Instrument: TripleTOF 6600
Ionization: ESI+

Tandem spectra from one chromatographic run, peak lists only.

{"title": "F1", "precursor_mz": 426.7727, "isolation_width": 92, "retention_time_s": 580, "x": [453.7755,449.7888,445.7888,445.1155,441.8000,434.8745,432.8815,430.8869,417.8072,413.8026,409.7970,406.7885,404.7903,399.3452,393.2927,392.8150,390.7824,371.7940,363.7840,359.7936,318.7867,230.8876], "RelativeIntensity": [0.478,1.000,0.684,0.550,0.790,0.484,0.422,0.442,0.583,0.471,0.389,0.402,0.565,0.383,0.539,0.531,0.509,0.417,0.433,0.357,0.531,0.358]}

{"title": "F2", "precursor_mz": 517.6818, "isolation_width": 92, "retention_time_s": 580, "x": [486.8178,483.8222,482.8278,464.8091,463.8005,460.8127,459.8077,450.7850,449.7860,447.7902,446.7945,445.7931,443.7984,442.8003,441.8003,439.8020,417.7980,413.8045,404.7857,372.7927,371.7933,367.7963], "RelativeIntensity": [0.197,0.078,0.164,0.066,0.125,0.058,0.168,0.086,0.381,0.130,0.211,0.819,0.275,0.356,1.000,0.099,0.074,0.064,0.155,0.080,0.294,0.065]}

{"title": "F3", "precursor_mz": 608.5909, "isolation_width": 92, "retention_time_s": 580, "x": [997.4614,587.2159,562.7526,543.6818,529.6843,526.7316,520.6889,519.6681,515.1628,513.7225,508.6823,507.6825,500.8161,496.6894,480.7271,479.7127,466.6983,456.7597,443.7157,441.8035,416.8276,355.0629], "RelativeIntensity": [0.609,0.631,0.709,0.607,0.621,0.553,0.770,0.571,0.547,0.568,1.000,0.586,0.625,0.559,0.588,0.612,0.646,0.639,0.609,0.770,0.551,0.870]}

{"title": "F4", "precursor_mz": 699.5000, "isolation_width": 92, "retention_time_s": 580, "x": [947.3871,699.6669,652.7200,651.7964,648.6093,640.6150,639.5632,632.6643,613.6328,607.6197,599.6623,599.6099,597.6438,596.0978,594.7034,589.6503,581.6419,573.6891,570.6327,569.8254,551.7208,493.7373], "RelativeIntensity": [0.780,0.872,0.777,0.841,0.839,0.834,0.866,0.733,0.754,1.000,0.745,0.776,0.930,0.929,0.989,0.800,0.795,0.850,0.939,0.817,0.774,0.873]}

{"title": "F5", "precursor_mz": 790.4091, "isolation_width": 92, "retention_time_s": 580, "x": [760.6509,751.6048,746.3949,699.6612,693.5396,691.5449,680.5911,666.5995,660.6374,655.5791,641.6838,630.5662,627.6135,626.5690,622.1370,607.7765,603.6340,593.6761,591.5855,589.6483,573.6093,441.8055], "RelativeIntensity": [0.702,0.907,0.625,0.740,0.737,0.703,0.763,0.952,0.654,0.716,0.645,0.831,0.637,0.892,0.634,0.627,1.000,0.961,0.681,0.741,0.762,0.855]}

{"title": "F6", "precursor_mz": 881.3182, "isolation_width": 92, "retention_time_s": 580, "x": [997.4880,900.4026,881.4247,792.3638,772.4049,769.5271,735.6862,735.6356,729.5932,729.5688,728.4784,715.4824,710.7281,695.5169,691.6183,686.5662,676.6629,668.1342,648.5681,644.5991,575.5643,120.0767], "RelativeIntensity": [0.658,1.000,0.557,0.586,0.521,0.578,0.678,0.932,0.619,0.506,0.843,0.557,0.500,0.549,0.493,0.819,0.759,0.485,0.530,0.555,0.600,0.581]}

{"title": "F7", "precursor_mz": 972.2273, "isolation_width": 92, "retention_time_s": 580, "x": [1079.4847,996.4539,983.3758,980.4009,975.4550,968.4517,967.4412,953.9291,946.4299,938.4905,932.4708,927.4747,882.5341,867.4464,845.4161,834.8989,812.3907,760.8268,760.5792,727.5752,710.3675,345.1069], "RelativeIntensity": [0.521,1.000,0.497,0.744,0.520,0.468,0.468,0.538,0.561,0.606,0.653,0.482,0.659,0.537,0.484,0.916,0.497,0.590,0.480,0.620,0.971,0.721]}

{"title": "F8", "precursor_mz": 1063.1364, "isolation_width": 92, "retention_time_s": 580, "x": [1181.6302,1136.6206,1086.4541,946.3889,939.4631,934.4893,906.3271,883.5670,881.5914,869.4389,865.4288,851.5291,841.5305,839.6453,838.4452,828.4177,819.3088,801.4763,782.4370,779.4425,730.5058,724.4887], "RelativeIntensity": [0.566,0.635,0.621,0.652,0.649,0.720,0.709,0.770,0.629,0.903,0.624,0.619,0.683,0.614,0.614,0.610,0.505,1.000,0.659,0.493,0.509,0.951]}

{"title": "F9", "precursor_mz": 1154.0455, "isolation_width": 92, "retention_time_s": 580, "x": [1052.4532,1051.4465,1002.5820,968.3456,966.3975,964.4993,962.4924,957.4422,956.2802,938.5206,928.5131,924.3679,923.4095,904.4023,900.5547,895.9395,891.5793,881.4413,878.4835,873.5060,862.4609,852.5047], "RelativeIntensity": [0.426,0.456,0.534,0.408,0.700,0.437,0.989,0.522,0.464,0.431,1.000,0.513,0.456,0.451,0.450,0.505,0.448,0.417,0.417,0.443,0.496,0.493]}

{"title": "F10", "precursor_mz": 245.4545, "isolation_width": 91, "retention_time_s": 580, "x": [287.8870,281.0496,279.1564,273.9517,271.9532,269.9555,258.8828,246.8605,239.0878,230.8841,223.9858,223.0618,217.1027,215.1243,214.9150,213.1436,208.9415,207.0289,205.0833,182.9581,149.0201,141.9566], "RelativeIntensity": [0.138,0.271,0.450,0.201,0.866,1.000,0.175,0.475,0.235,0.246,0.376,0.584,0.304,0.140,0.208,0.147,0.140,0.226,0.292,0.447,0.336,0.204]}

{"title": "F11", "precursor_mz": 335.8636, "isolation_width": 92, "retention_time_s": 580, "x": [371.0987,360.8867,354.9262,327.0201,313.9013,308.0822,302.1438,301.1396,299.0731,299.0576,298.0817,297.0792,283.0475,282.0493,281.0481,279.8571,277.8576,272.8751,258.8640,254.8654,246.8580,236.8319], "RelativeIntensity": [0.082,0.076,0.072,0.075,0.171,0.137,0.085,0.450,0.156,0.086,0.194,0.605,0.132,0.253,1.000,0.080,0.127,0.103,0.095,0.079,0.122,0.107]}

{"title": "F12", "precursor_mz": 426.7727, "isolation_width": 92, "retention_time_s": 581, "x": [467.8002,453.7793,450.7936,449.7841,447.1186,445.7896,445.1140,441.7978,430.8835,428.8876,421.3276,415.7995,404.7850,399.3406,389.7995,389.2441,387.8100,372.7993,371.7935,363.7837,353.7579,318.7854], "RelativeIntensity": [0.375,0.410,0.386,1.000,0.312,0.774,0.449,0.760,0.369,0.321,0.372,0.323,0.310,0.368,0.319,0.491,0.369,0.323,0.510,0.414,0.364,0.377]}

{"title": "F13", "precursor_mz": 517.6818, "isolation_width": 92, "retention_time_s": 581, "x": [486.8189,483.8276,482.8202,463.8029,461.8044,459.8106,450.7864,449.7869,447.7966,446.7898,445.7947,443.8135,443.7958,442.7978,441.7988,440.7989,439.8038,413.7957,404.7892,403.8071,372.7933,371.7917], "RelativeIntensity": [0.111,0.076,0.134,0.101,0.076,0.208,0.091,0.431,0.174,0.272,0.861,0.095,0.204,0.346,1.000,0.078,0.150,0.084,0.187,0.075,0.087,0.217]}

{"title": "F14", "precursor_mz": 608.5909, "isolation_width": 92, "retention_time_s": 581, "x": [650.9529,612.1933,580.6581,570.7169,560.1917,553.6478,552.7256,549.7026,527.7780,524.6976,520.2115,519.6683,516.7636,507.7096,490.6603,480.7281,476.7187,441.7991,422.7196,356.0659,355.0660,318.7876], "RelativeIntensity": [0.484,0.407,0.396,0.393,0.389,0.446,0.386,0.504,0.349,0.377,0.361,0.418,0.632,0.427,0.350,0.804,0.442,0.452,0.364,0.740,1.000,0.406]}

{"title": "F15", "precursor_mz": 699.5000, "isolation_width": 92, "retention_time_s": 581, "x": [962.4810,663.2534,662.6887,638.6458,618.7091,611.6855,605.6663,604.6329,600.5805,599.5970,598.6749,593.6553,592.6432,589.6671,586.6977,555.6683,548.6136,545.6384,530.6280,523.6324,441.7917,403.7686], "RelativeIntensity": [0.713,0.920,0.690,0.903,0.825,0.947,0.974,0.753,0.813,1.000,0.843,0.715,0.684,0.682,0.680,0.722,0.717,0.715,0.647,0.701,0.644,0.667]}

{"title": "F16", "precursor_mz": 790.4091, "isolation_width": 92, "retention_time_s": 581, "x": [786.4550,750.2953,744.6215,705.5026,696.3839,690.8969,678.6810,662.6351,661.6261,661.5604,642.5826,637.5779,634.6716,610.7232,609.7516,609.6719,591.7382,587.6043,567.6470,565.1737,548.7252,187.1420], "RelativeIntensity": [0.592,0.579,0.576,0.701,0.558,0.625,0.825,0.680,0.543,0.747,0.736,1.000,0.532,0.522,0.521,0.521,0.739,0.576,0.566,0.565,0.557,0.560]}

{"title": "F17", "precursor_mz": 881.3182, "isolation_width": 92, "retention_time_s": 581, "x": [1055.5582,986.4412,943.4361,942.4696,912.4158,900.9393,900.4437,889.4106,800.6232,788.4945,774.6956,763.5690,750.5419,743.5508,742.4827,730.6393,708.5760,704.5538,700.5952,695.4725,691.5530,120.0807], "RelativeIntensity": [0.557,0.478,0.526,0.818,0.690,1.000,0.771,0.568,0.485,0.481,0.715,0.631,0.469,0.519,0.519,0.618,0.456,0.531,0.604,0.552,0.876,0.438]}

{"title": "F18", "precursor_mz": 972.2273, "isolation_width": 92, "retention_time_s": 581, "x": [978.9504,978.4672,978.4301,975.4687,968.4404,967.9369,963.4049,899.9080,899.4251,846.3896,834.8878,828.5867,814.4360,784.4556,778.3624,769.3337,769.3006,757.4028,712.2874,709.5539,458.1999,345.1011], "RelativeIntensity": [0.468,0.584,0.514,0.514,0.558,1.000,0.464,0.807,0.628,0.522,0.432,0.603,0.427,0.461,0.438,0.498,0.456,0.535,0.519,0.518,0.432,0.514]}

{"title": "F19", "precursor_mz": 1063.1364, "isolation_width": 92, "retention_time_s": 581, "x": [992.4966,987.3766,979.3049,972.3551,961.3679,938.4807,895.5216,893.4162,883.2289,872.4459,862.4568,838.9516,812.5214,805.5787,804.6582,788.4333,786.5830,781.3395,750.3945,714.6638,626.7518,120.0722], "RelativeIntensity": [0.514,0.586,0.693,0.582,0.434,1.000,0.419,0.453,0.416,0.482,0.616,0.405,0.465,0.496,0.496,0.458,0.458,0.521,0.447,0.436,0.525,0.473]}

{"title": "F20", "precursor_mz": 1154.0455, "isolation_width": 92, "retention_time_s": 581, "x": [1089.1199,1047.3090,1015.3604,984.3856,967.4316,963.3546,959.2814,938.4442,924.4576,912.4830,892.3511,889.5844,879.4449,869.3914,868.5054,862.4009,858.4650,854.4619,845.5156,840.4829,810.4590,786.3467], "RelativeIntensity": [0.507,0.497,0.398,0.422,0.478,0.477,0.446,1.000,0.438,0.464,0.459,0.458,0.399,0.566,0.849,0.620,0.844,0.505,0.502,0.445,0.437,0.404]}

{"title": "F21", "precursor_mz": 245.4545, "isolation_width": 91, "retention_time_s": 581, "x": [287.8860,281.0470,279.1553,273.9501,271.9538,269.9544,267.0622,258.8840,246.8600,240.9123,239.0863,236.8309,230.8880,223.9863,223.0608,217.1045,214.9163,207.0278,205.0825,182.9579,149.0203,141.9552], "RelativeIntensity": [0.148,0.245,0.373,0.220,0.838,1.000,0.146,0.165,0.422,0.118,0.149,0.131,0.163,0.327,0.439,0.246,0.254,0.186,0.234,0.362,0.312,0.199]}

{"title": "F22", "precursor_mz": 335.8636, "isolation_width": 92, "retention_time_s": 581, "x": [371.3105,371.0936,355.0686,341.8988,318.8864,313.9003,308.0849,302.1456,301.1366,300.8786,299.0686,298.0813,297.0789,283.0443,282.0464,281.0478,277.8561,272.8783,259.8650,258.8596,246.8587,236.8296], "RelativeIntensity": [0.080,0.116,0.108,0.069,0.072,0.165,0.097,0.069,0.474,0.132,0.234,0.187,0.761,0.178,0.253,1.000,0.073,0.106,0.069,0.099,0.160,0.077]}

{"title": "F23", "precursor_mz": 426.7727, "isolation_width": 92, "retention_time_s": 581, "x": [453.7778,449.7857,445.7857,442.7901,441.7989,429.0840,428.8838,425.2118,421.3289,408.7864,404.7882,399.7885,399.3410,389.8037,389.2516,375.7973,371.7935,367.8016,330.7919,318.7894,255.1910,149.0193], "RelativeIntensity": [0.271,1.000,0.576,0.284,0.769,0.324,0.300,0.278,0.302,0.413,0.347,0.294,0.402,0.299,0.420,0.276,0.456,0.422,0.277,0.262,0.265,0.275]}

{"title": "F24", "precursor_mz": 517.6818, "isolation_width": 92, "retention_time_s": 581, "x": [486.8183,483.8242,482.8261,464.8052,463.7996,460.8174,459.8073,453.7854,450.7901,449.7852,447.7924,446.7946,445.7910,444.8004,443.7982,442.7955,441.7967,439.8011,404.7859,372.7954,371.7914,318.7912], "RelativeIntensity": [0.119,0.061,0.185,0.063,0.141,0.093,0.165,0.074,0.070,0.361,0.145,0.219,0.880,0.080,0.331,0.370,1.000,0.146,0.091,0.084,0.224,0.061]}

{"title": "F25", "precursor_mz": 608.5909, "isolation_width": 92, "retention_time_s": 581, "x": [891.4065,883.4110,732.8080,587.2264,583.6566,565.6795,554.6808,545.6417,538.1636,532.7759,525.1528,519.6888,514.7783,513.7405,505.6508,500.6651,499.7020,489.7578,476.7552,467.6977,442.7995,355.0702], "RelativeIntensity": [0.793,0.582,0.511,1.000,0.524,0.599,0.725,0.490,0.487,0.517,0.721,0.829,0.540,0.555,0.472,0.579,0.719,0.480,0.596,0.544,0.544,0.841]}

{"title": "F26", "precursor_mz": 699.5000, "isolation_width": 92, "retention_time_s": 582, "x": [729.3065,699.3236,691.1521,666.5596,654.6301,644.7524,631.6636,622.7115,622.5725,620.6370,616.6487,604.6648,600.6396,595.6487,572.7524,552.7416,544.6779,544.6300,536.6790,524.7667,498.6750,479.7213], "RelativeIntensity": [0.499,0.577,0.463,0.606,0.601,0.469,0.569,0.461,0.502,0.648,1.000,0.702,0.473,0.696,0.643,0.552,0.509,0.470,0.505,0.538,0.506,0.441]}

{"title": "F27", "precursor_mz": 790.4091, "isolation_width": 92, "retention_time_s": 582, "x": [1115.5477,757.3814,750.8099,750.3204,739.5466,738.5940,724.8580,724.5604,714.5323,703.5232,696.5394,681.5652,675.5345,670.6461,670.5443,669.6000,657.6207,649.6395,645.6569,643.7059,621.5925,570.7143], "RelativeIntensity": [0.703,0.521,0.519,0.663,0.687,0.515,0.510,0.566,0.562,0.670,1.000,0.549,0.657,0.518,0.654,0.599,0.648,0.697,0.695,0.748,0.551,0.553]}

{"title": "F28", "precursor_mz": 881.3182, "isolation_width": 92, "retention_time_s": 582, "x": [1185.6066,942.4607,878.4597,877.4140,836.4293,814.5501,799.5471,789.4625,769.5543,760.5346,758.4853,753.6274,739.4880,732.6589,728.5181,727.5916,699.8960,691.5650,687.1624,666.6013,633.5911,610.5529], "RelativeIntensity": [0.665,1.000,0.644,0.643,0.628,0.620,0.614,0.746,0.803,0.599,0.864,0.729,0.624,0.621,0.847,0.651,0.638,0.761,0.632,0.685,0.607,0.656]}

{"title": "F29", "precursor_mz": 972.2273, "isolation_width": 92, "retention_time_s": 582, "x": [1186.4733,1081.4973,985.4013,975.4614,970.4184,967.9213,967.4169,966.4042,958.4078,943.4456,900.3923,885.4402,857.4998,845.3071,807.4259,777.8414,748.5950,723.5873,712.6359,710.3895,458.1877,345.0994], "RelativeIntensity": [0.623,0.595,0.884,0.942,0.563,0.657,0.750,1.000,0.685,0.957,0.905,0.598,0.942,0.584,0.800,0.617,0.715,0.649,0.590,0.884,0.818,0.598]}

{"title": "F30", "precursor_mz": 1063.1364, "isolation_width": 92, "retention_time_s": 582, "x": [984.4330,970.3218,920.4310,914.3983,902.4595,878.4168,877.5034,871.4733,863.4233,862.4484,854.5116,844.4050,835.4589,820.5734,811.5427,806.5156,800.5263,760.4572,740.5437,736.5115,724.4678,472.2401], "RelativeIntensity": [0.975,0.691,0.505,0.805,1.000,0.592,0.986,0.524,0.587,0.489,0.584,0.645,0.642,0.509,0.506,0.567,0.502,0.551,0.846,0.482,0.657,0.627]}

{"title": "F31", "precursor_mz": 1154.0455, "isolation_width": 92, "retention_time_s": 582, "x": [1051.4327,977.4218,956.4429,953.4441,948.4204,947.5340,941.4484,936.3557,934.4519,928.4094,919.4692,897.4142,891.4214,889.5089,878.5417,862.5907,850.5887,849.5098,828.5077,781.3746,774.4690,542.2078], "RelativeIntensity": [0.490,0.506,0.667,1.000,0.465,0.465,0.497,0.528,0.429,0.526,0.458,0.582,0.516,0.515,0.448,0.507,0.504,0.566,0.435,0.483,0.481,0.452]}

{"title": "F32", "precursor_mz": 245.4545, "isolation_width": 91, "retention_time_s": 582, "x": [287.8857,281.0470,279.1551,277.8578,273.9533,271.9541,269.9559,267.0627,258.8858,246.8589,239.0864,230.8864,223.9848,223.0612,217.1029,214.9141,208.9424,207.0289,205.0827,182.9588,149.0213,141.9566], "RelativeIntensity": [0.133,0.219,0.242,0.165,0.159,0.902,1.000,0.138,0.133,0.370,0.174,0.255,0.420,0.444,0.169,0.230,0.142,0.144,0.157,0.370,0.303,0.164]}

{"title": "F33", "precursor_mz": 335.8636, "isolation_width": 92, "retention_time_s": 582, "x": [371.3164,371.1003,360.8871,355.0658,354.9281,313.9025,308.0884,302.1430,301.1390,299.0743,299.0567,298.0783,297.0821,295.8868,287.8909,283.0474,282.0479,281.0486,279.8555,277.8567,272.8769,246.8586], "RelativeIntensity": [0.081,0.103,0.078,0.102,0.097,0.179,0.102,0.082,0.520,0.167,0.080,0.191,0.673,0.098,0.093,0.200,0.271,1.000,0.081,0.119,0.132,0.107]}

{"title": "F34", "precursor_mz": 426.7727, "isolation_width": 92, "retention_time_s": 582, "x": [453.7790,449.7932,445.7914,441.7993,432.8851,421.3217,413.7945,408.7827,404.7911,399.7942,399.3348,393.2900,390.8199,389.2435,385.8091,372.7918,371.7871,367.7959,318.7917,255.1920,214.9133,208.9506], "RelativeIntensity": [0.364,0.913,0.804,1.000,0.378,0.696,0.354,0.368,0.560,0.474,0.476,0.381,0.448,0.416,0.517,0.485,0.656,0.439,0.471,0.391,0.386,0.364]}

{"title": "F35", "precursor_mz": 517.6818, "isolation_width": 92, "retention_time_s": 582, "x": [500.8465,486.8178,482.8241,463.8006,461.8045,460.8074,459.8061,449.7864,447.7972,446.7994,445.7927,443.7960,442.7998,441.7983,439.8004,413.8022,404.7856,400.7981,372.7911,371.7902,367.7995,318.7917], "RelativeIntensity": [0.059,0.106,0.135,0.148,0.058,0.065,0.205,0.322,0.177,0.270,0.856,0.217,0.394,1.000,0.092,0.074,0.136,0.063,0.104,0.348,0.087,0.062]}

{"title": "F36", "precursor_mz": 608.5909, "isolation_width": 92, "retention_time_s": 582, "x": [900.3950,650.6196,616.1324,573.6348,547.6512,546.7591,542.6758,525.7609,515.6591,513.7322,511.1947,500.6836,499.7492,482.7244,481.7390,480.7321,459.6794,451.7257,443.7924,441.8033,436.7163,355.0661], "RelativeIntensity": [0.644,0.502,0.755,0.514,0.670,0.544,0.542,0.656,0.528,0.973,0.505,0.480,0.560,0.570,0.766,0.667,0.537,0.704,0.509,0.810,0.654,1.000]}

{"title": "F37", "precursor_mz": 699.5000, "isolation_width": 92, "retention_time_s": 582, "x": [851.3800,699.3487,675.5449,663.5422,649.6569,639.5818,623.6024,621.6630,609.5754,606.7043,601.6950,596.6764,594.1645,578.6705,575.6096,561.6266,557.6739,555.7206,549.6897,513.6999,513.6193,462.6672], "RelativeIntensity": [0.525,1.000,0.515,0.649,0.643,0.546,0.607,0.628,0.667,0.554,0.663,0.550,0.527,0.606,0.756,0.555,0.723,0.509,0.528,0.612,0.531,0.678]}

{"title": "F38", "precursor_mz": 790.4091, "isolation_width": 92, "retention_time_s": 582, "x": [820.4373,800.5309,732.5813,728.4752,709.5731,698.5461,695.7482,678.5773,672.5472,665.6270,651.6516,639.6536,637.6173,633.6069,611.5904,602.6233,601.6713,601.5421,595.6683,593.6858,544.6295,136.0729], "RelativeIntensity": [0.525,0.519,0.607,0.605,0.760,0.566,0.753,0.531,0.898,0.999,0.572,0.593,0.541,0.667,0.605,0.750,1.000,0.550,0.547,0.571,0.713,0.523]}

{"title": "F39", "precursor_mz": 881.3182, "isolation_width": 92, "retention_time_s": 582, "x": [1055.5309,942.4446,853.3460,805.5863,805.4616,788.4023,784.4364,781.4147,756.5146,755.5685,755.4296,731.5810,693.6798,692.4228,686.5612,682.6368,676.5667,675.5698,665.5463,653.5740,646.5502,120.0778], "RelativeIntensity": [0.771,0.555,0.528,0.578,0.578,0.571,0.665,0.948,0.622,0.560,0.560,0.550,0.536,0.655,0.622,0.591,1.000,0.529,0.642,0.521,0.546,0.562]}

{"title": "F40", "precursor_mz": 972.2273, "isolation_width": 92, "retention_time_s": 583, "x": [1098.4768,1097.5496,1097.4856,1091.5570,1070.5245,978.4336,975.4102,967.9456,967.4337,900.4666,847.4950,826.3307,821.3972,804.4097,777.8579,772.3879,752.4295,727.4275,721.8116,668.6994,458.1695,345.1011], "RelativeIntensity": [0.794,0.423,0.423,0.475,0.523,0.450,0.773,0.671,0.497,0.431,1.000,0.413,0.618,0.408,0.757,0.444,0.745,0.517,0.386,0.413,0.462,0.534]}

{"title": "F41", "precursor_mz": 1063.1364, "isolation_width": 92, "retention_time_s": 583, "x": [997.3665,941.5071,906.3551,895.5659,894.2026,884.5279,882.3239,874.4822,871.3598,870.4625,867.4818,866.4521,838.5348,822.5026,807.4118,790.4838,779.3588,777.5955,764.6870,750.5161,741.5422,676.6234], "RelativeIntensity": [0.696,0.563,0.516,0.586,0.732,0.655,0.545,0.724,0.795,0.505,0.649,0.504,0.638,0.913,0.487,0.551,0.479,0.683,0.609,0.469,1.000,0.509]}

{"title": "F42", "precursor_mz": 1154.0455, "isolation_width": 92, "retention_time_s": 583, "x": [1031.3904,993.3301,991.4017,981.5604,945.3289,937.4553,928.5725,926.3891,922.4415,918.9686,918.4386,899.4449,897.3003,894.5145,884.4975,876.4578,860.4519,860.3860,857.4534,852.4744,813.5990,810.4915], "RelativeIntensity": [0.648,0.707,0.564,0.632,0.482,0.618,0.615,0.478,0.477,0.612,0.883,0.538,0.671,0.604,1.000,0.531,0.592,0.658,0.525,0.491,0.512,0.574]}

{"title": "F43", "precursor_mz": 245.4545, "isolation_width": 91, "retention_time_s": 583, "x": [287.8873,281.0477,279.1572,273.9508,271.9530,269.9552,267.0589,246.8581,239.0875,236.8299,230.8870,223.9848,223.0594,217.1019,214.9135,208.9385,207.0275,205.0830,190.9364,182.9581,149.0204,141.9549], "RelativeIntensity": [0.129,0.196,0.346,0.230,0.866,1.000,0.147,0.364,0.164,0.123,0.222,0.287,0.403,0.228,0.215,0.153,0.180,0.169,0.132,0.364,0.241,0.183]}

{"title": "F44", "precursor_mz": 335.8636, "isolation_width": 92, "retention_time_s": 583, "x": [371.0955,355.0668,354.9270,318.8806,313.9011,308.0840,302.1421,301.1377,300.8681,300.0675,299.0687,298.0830,297.0782,283.0434,282.0499,281.0471,279.8532,277.8590,272.8777,258.8589,246.8573,236.8297], "RelativeIntensity": [0.098,0.099,0.065,0.075,0.158,0.097,0.075,0.508,0.072,0.071,0.223,0.197,0.677,0.176,0.249,1.000,0.068,0.089,0.091,0.111,0.091,0.093]}

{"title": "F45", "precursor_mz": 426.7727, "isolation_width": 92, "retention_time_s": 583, "x": [453.7784,450.7893,449.7812,445.7914,442.8086,441.7974,434.8750,430.8872,421.3262,414.8069,413.8024,404.7868,403.8123,389.2494,385.8146,372.7932,371.7945,367.8015,330.7985,318.7856,255.1923,214.9158], "RelativeIntensity": [0.280,0.258,1.000,0.354,0.271,0.784,0.259,0.268,0.299,0.292,0.608,0.281,0.313,0.344,0.282,0.258,0.300,0.372,0.282,0.494,0.271,0.320]}

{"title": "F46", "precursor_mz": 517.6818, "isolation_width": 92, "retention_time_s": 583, "x": [486.8222,482.8241,463.8022,461.8114,460.8127,459.8095,458.8206,450.7883,449.7890,447.8003,446.7953,445.7921,443.7977,442.7968,441.7986,439.8072,417.7935,413.8055,404.7865,372.7921,371.7946,367.7973], "RelativeIntensity": [0.096,0.126,0.106,0.059,0.071,0.165,0.058,0.076,0.315,0.196,0.213,0.886,0.270,0.401,1.000,0.109,0.081,0.087,0.111,0.084,0.280,0.053]}

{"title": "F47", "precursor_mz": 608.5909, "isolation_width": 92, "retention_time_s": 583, "x": [910.8992,611.1915,591.7365,589.7333,587.2208,560.6649,554.7331,546.7100,543.6943,526.7609,518.6896,515.7523,504.7253,501.8432,499.7161,496.1768,478.7168,475.7681,445.7950,441.8030,355.0650,318.7891], "RelativeIntensity": [0.443,0.428,0.454,0.486,0.452,0.473,0.424,0.764,0.497,0.382,0.486,0.681,0.419,0.418,0.447,0.609,0.423,0.393,0.436,0.630,1.000,0.428]}

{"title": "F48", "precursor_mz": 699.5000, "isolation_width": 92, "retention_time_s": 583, "x": [682.7609,681.3428,668.6983,656.3546,634.7324,624.6567,622.6364,620.6835,612.6233,611.6746,601.7106,601.6580,598.6522,596.7438,593.6539,574.7371,554.7427,534.7185,521.8090,515.7044,503.7038,468.7830], "RelativeIntensity": [0.719,0.659,0.623,0.646,0.751,0.745,0.658,1.000,0.681,0.851,0.731,0.844,0.729,0.729,0.643,0.742,0.648,0.743,0.629,0.703,0.669,0.646]}

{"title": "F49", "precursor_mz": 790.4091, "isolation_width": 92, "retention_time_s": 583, "x": [763.1738,753.5825,725.6376,719.5596,688.6683,672.5963,672.5150,671.5941,667.6040,662.6477,661.6653,655.6870,654.6296,650.6961,641.6556,636.6266,634.5969,632.5640,627.7282,611.6129,610.6929,597.6722], "RelativeIntensity": [0.531,0.586,0.575,0.858,0.560,0.553,0.664,0.664,0.662,0.659,0.549,0.765,0.546,0.653,1.000,0.565,0.538,0.644,0.642,0.528,0.580,0.521]}

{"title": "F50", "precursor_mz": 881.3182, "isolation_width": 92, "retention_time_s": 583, "x": [1054.4441,985.4581,898.4373,856.3882,843.3937,836.4246,819.5041,795.5673,793.4565,792.5793,762.6055,760.5591,755.3646,735.5151,708.5510,693.6351,691.5294,690.3942,689.5721,677.6479,671.6885,661.5197], "RelativeIntensity": [0.797,0.685,0.736,0.958,0.713,0.631,0.937,1.000,0.768,0.691,0.979,0.677,0.750,0.924,0.944,0.718,0.932,0.645,0.645,0.994,0.636,0.631]}

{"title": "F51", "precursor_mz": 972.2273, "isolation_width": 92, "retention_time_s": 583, "x": [1079.5367,997.4689,975.4016,967.9307,958.4171,912.5084,855.4174,845.4003,833.3777,829.5118,817.8514,800.4883,796.4771,790.6207,790.5303,776.4210,766.5023,762.3748,761.3475,760.5020,755.3414,675.5449], "RelativeIntensity": [0.796,0.765,0.841,0.670,1.000,0.732,0.787,0.783,0.738,0.930,0.770,0.724,0.722,0.681,0.681,0.675,0.895,0.669,0.668,0.668,0.666,0.700]}

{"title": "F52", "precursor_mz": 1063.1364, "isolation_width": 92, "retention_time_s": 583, "x": [980.3353,966.4795,953.4324,935.5835,907.5338,888.5220,878.5354,863.5203,860.6113,856.4778,851.5118,850.4129,844.4614,843.4985,841.4889,839.4659,834.4720,811.3700,775.4552,745.6385,712.3429,680.6171], "RelativeIntensity": [0.694,0.536,0.608,0.753,0.593,0.661,0.876,0.542,0.939,0.541,0.862,0.790,0.644,0.644,1.000,0.571,0.640,0.561,0.686,0.605,0.526,0.578]}

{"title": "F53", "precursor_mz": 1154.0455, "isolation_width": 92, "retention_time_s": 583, "x": [1190.6642,1007.3292,987.4918,960.5334,958.3976,944.4103,940.5429,938.4595,932.4417,928.3807,924.4652,912.4926,906.4616,897.3347,894.4364,890.5157,885.3767,882.4927,875.5090,852.3691,300.1221,201.1174], "RelativeIntensity": [0.478,0.586,0.652,0.644,1.000,0.532,0.495,0.636,0.634,0.633,0.631,0.488,0.625,0.519,0.552,0.482,0.515,0.822,0.614,0.539,0.580,0.556]}

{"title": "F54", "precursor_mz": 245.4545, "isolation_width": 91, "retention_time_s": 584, "x": [281.0471,279.1571,273.9497,271.9521,269.9552,267.0606,258.8813,246.8602,239.0858,230.8890,223.9848,223.0602,217.1041,214.9143,208.9392,207.0293,205.0835,190.9357,182.9592,149.0211,141.9571,137.9600], "RelativeIntensity": [0.239,0.404,0.161,0.961,1.000,0.159,0.147,0.383,0.203,0.150,0.339,0.551,0.262,0.199,0.127,0.212,0.175,0.123,0.371,0.302,0.195,0.152]}

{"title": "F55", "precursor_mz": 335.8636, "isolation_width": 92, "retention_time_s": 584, "x": [371.3110,371.0957,360.8843,358.8860,355.0625,318.8880,313.8990,308.0857,302.1396,301.1363,300.8695,299.0680,298.0800,297.0779,283.0458,282.0500,281.0479,277.8561,272.8749,258.8619,246.8593,236.8287], "RelativeIntensity": [0.079,0.143,0.065,0.074,0.099,0.099,0.146,0.117,0.083,0.488,0.067,0.272,0.237,0.656,0.154,0.275,1.000,0.110,0.111,0.109,0.084,0.096]}

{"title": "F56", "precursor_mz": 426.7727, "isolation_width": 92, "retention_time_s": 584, "x": [453.7784,450.7911,449.7874,445.7860,445.1155,442.7974,441.7943,434.8741,430.8846,424.8231,413.8091,413.2621,408.7854,404.7891,393.2957,385.8086,373.7929,371.7917,368.7872,363.7858,341.0125,318.7889], "RelativeIntensity": [0.401,0.479,1.000,0.437,0.441,0.468,0.933,0.393,0.477,0.417,0.601,0.411,0.402,0.564,0.580,0.458,0.397,0.445,0.368,0.391,0.373,0.481]}

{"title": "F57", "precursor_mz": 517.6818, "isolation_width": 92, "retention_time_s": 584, "x": [486.8165,483.8260,482.8260,463.8072,460.8173,459.8321,459.8093,450.7913,449.7852,447.7923,446.7937,445.7929,444.7955,443.7975,442.7980,441.7966,439.8041,413.8029,405.7890,404.7886,372.7953,371.7922], "RelativeIntensity": [0.087,0.060,0.164,0.112,0.070,0.062,0.111,0.064,0.274,0.140,0.225,0.665,0.063,0.251,0.318,1.000,0.141,0.081,0.063,0.133,0.066,0.236]}

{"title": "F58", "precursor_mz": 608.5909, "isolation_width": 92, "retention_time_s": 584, "x": [631.6788,578.7340,577.7158,571.6832,565.6747,559.9014,557.9142,555.7344,541.6051,537.7490,530.7441,529.6907,526.6354,508.1128,504.8455,497.6972,460.6906,454.8415,443.7168,441.7924,355.0686,221.0812], "RelativeIntensity": [0.646,0.662,0.706,0.702,0.807,0.933,0.606,0.757,0.854,0.574,0.613,0.739,0.589,0.579,0.701,0.573,0.590,0.821,0.618,1.000,0.900,0.627]}

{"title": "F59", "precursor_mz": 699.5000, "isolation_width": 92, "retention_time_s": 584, "x": [667.6808,661.5495,656.5417,642.5996,623.6182,615.6876,610.6368,607.6453,606.6414,598.7419,598.6372,597.6577,590.6169,586.5861,585.6840,584.6178,578.6185,567.6792,555.6357,552.6721,461.8228,429.0824], "RelativeIntensity": [0.699,0.557,0.554,0.594,0.495,0.537,0.667,1.000,0.489,0.684,0.485,0.727,0.570,0.480,0.611,0.523,0.521,0.602,0.574,0.530,0.504,0.616]}

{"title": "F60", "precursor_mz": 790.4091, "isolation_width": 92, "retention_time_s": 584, "x": [810.4152,802.3655,773.4301,767.4387,740.5847,739.5749,714.5439,708.5632,692.6276,681.6132,654.5245,639.6686,634.6543,619.6733,615.6736,601.5623,584.6257,560.5970,558.5756,300.1207,136.0709,120.0782], "RelativeIntensity": [0.523,0.607,0.511,0.565,1.000,0.583,0.709,0.761,0.618,0.533,0.731,0.516,0.617,0.711,0.532,0.676,0.592,0.507,0.579,0.548,0.630,0.515]}

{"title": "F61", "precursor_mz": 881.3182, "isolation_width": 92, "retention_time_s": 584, "x": [1070.3726,983.4683,877.3747,856.4849,817.5012,792.4166,767.5884,754.5385,739.8047,737.6558,733.6169,729.4930,717.6726,709.7749,698.5475,697.8006,690.6830,672.5396,667.6282,643.6242,641.7997,615.4979], "RelativeIntensity": [0.722,1.000,0.545,0.646,0.912,0.552,0.543,0.606,0.601,0.666,0.631,0.795,0.657,0.588,0.583,0.583,0.709,0.636,0.570,0.591,0.559,0.548]}

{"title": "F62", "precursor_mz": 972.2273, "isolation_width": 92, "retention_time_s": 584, "x": [1029.4875,1002.3975,966.4565,934.4940,924.6349,900.3814,889.3604,875.5453,843.6015,829.5330,828.3887,823.7912,804.6644,800.5067,778.5067,775.4480,763.5706,752.3483,751.4985,739.3923,701.6968,597.2532], "RelativeIntensity": [0.426,0.504,0.495,1.000,0.484,0.504,0.422,0.471,0.411,0.458,0.458,0.507,0.501,0.450,0.444,0.468,0.391,0.437,0.460,0.601,0.562,0.389]}

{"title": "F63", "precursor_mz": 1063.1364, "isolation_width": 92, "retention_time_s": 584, "x": [986.3618,966.4478,964.3314,960.4648,949.5497,940.3652,921.3134,917.5298,897.4094,895.5067,864.5740,861.4365,847.3849,824.4000,818.5394,811.5790,798.5947,789.4852,756.5298,741.5031,727.4783,136.0749], "RelativeIntensity": [0.566,0.561,1.000,0.639,0.635,0.711,0.625,0.625,0.694,0.617,0.530,0.567,0.675,0.666,0.664,0.661,0.583,0.579,0.531,0.561,0.556,0.511]}
